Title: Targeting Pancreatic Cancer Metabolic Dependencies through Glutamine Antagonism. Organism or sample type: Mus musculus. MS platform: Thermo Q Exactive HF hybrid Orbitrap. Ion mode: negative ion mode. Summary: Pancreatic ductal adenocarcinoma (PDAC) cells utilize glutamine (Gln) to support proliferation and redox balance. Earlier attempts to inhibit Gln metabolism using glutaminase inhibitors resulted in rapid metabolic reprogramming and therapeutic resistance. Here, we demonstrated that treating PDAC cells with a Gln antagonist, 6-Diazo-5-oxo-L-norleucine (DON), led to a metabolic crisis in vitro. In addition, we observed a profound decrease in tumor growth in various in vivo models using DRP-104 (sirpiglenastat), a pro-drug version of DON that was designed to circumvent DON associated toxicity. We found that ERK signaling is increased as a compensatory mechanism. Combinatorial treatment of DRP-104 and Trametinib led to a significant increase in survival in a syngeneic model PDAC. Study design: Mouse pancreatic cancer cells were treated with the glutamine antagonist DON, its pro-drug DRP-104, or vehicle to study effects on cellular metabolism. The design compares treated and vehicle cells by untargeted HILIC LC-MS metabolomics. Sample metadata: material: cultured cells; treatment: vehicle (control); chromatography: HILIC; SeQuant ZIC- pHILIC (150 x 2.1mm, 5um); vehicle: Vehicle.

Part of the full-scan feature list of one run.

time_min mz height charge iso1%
8.19 134.864 9.2e4 - -
8.19 104.034 5.4e4 - -
8.19 203.066 5.0e4 - -
8.19 121.911 3.8e4 - -
8.19 225.063 3.0e4 - -
8.19 78.013 2.7e4 - -
8.22 98.023 1.5e5 - -
8.22 154.021 4.1e4 - -
8.22 84.044 3.3e4 - -
8.22 227.906 2.9e4 - -
8.22 320.010 2.6e4 - -
8.28 159.076 3.7e4 - -
8.30 78.011 2.9e4 - -
8.30 377.141 2.9e4 - -
8.32 94.963 1.0e5 - -
8.32 166.014 9.0e4 - -
8.32 367.134 5.0e4 - -
8.32 111.007 4.5e4 - -
8.32 157.122 3.3e4 - -
8.32 76.957 2.8e4 - -
8.32 78.035 2.7e4 - -
8.34 169.097 1.1e5 1 8
8.37 215.837 1.1e5 - -
8.39 283.077 4.3e4 - -
8.39 217.835 3.7e4 - -
8.39 224.803 3.4e4 - -
8.39 121.912 2.9e4 - -
8.41 185.021 5.0e4 - -
8.45 167.057 1.3e5 1 7
8.45 264.059 5.9e4 - -
8.45 157.049 3.3e4 - -
8.47 170.020 1.6e5 - -
8.47 110.035 6.2e4 - -
8.47 349.099 5.8e4 - -
8.47 256.059 5.2e4 - -
8.47 265.147 4.6e4 - -
8.49 155.045 1.0e5 - -
8.49 121.892 2.8e4 - -
8.52 189.087 8.5e4 - -
8.52 150.041 3.4e4 - -
8.54 127.983 1.2e5 - -
8.54 94.963 1.1e5 - -
8.54 199.037 9.6e4 - -
8.54 129.012 8.7e4 1 16
8.54 203.833 8.0e4 - -
8.54 172.915 3.1e4 - -
8.54 76.957 2.8e4 - -
8.54 359.156 2.6e4 - -
8.56 222.097 4.9e4 - -
8.56 78.036 2.6e4 - -
8.60 151.058 8.4e4 - -
8.60 121.889 2.7e4 - -
8.60 248.924 2.6e4 - -
8.63 205.831 7.9e4 - -
8.63 134.864 4.3e4 - -
8.63 165.979 3.4e4 - -
8.63 339.097 2.9e4 - -
8.65 185.092 6.2e4 - -
8.65 121.912 3.8e4 - -
8.65 157.122 3.2e4 - -
8.65 121.890 3.1e4 - -
8.65 78.012 2.7e4 - -
8.67 174.954 4.5e4 - -
8.69 128.036 9.1e4 - -
8.69 293.114 5.5e4 - -
8.69 91.037 3.3e4 - -
8.69 133.014 3.0e4 - -
8.69 172.999 2.6e4 - -
8.69 172.069 2.6e4 - -
8.71 75.008 3.8e4 - -
8.71 121.914 3.4e4 - -
8.71 157.050 3.3e4 - -
8.73 172.023 4.3e4 - -
8.73 155.945 2.8e4 - -
8.75 121.934 3.0e4 - -
8.77 310.035 4.0e4 1 19
8.79 127.983 1.1e5 - -
8.79 121.910 3.4e4 - -
8.82 157.050 2.7e4 - -
8.82 78.011 2.7e4 - -
8.86 296.073 1.8e5 - -
8.86 784.147 5.9e4 - -
8.86 269.054 3.9e4 - -
8.86 391.570 3.3e4 - -
8.86 125.034 3.0e4 - -
8.88 233.077 1.8e5 1 6
8.88 121.931 2.6e4 - -
8.91 219.098 1.3e5 1 7
8.91 362.094 1.1e5 1 12
8.93 225.908 5.6e4 - -
8.93 279.098 5.6e4 1 16
8.93 174.954 4.2e4 - -
8.93 187.097 4.1e4 - -
8.93 215.103 3.1e4 - -
8.93 78.013 2.8e4 - -
8.93 78.034 2.6e4 - -
8.95 94.996 1.1e5 - -
8.95 128.035 1.1e5 - -
8.95 166.092 8.3e4 - -
8.95 91.037 3.7e4 - -
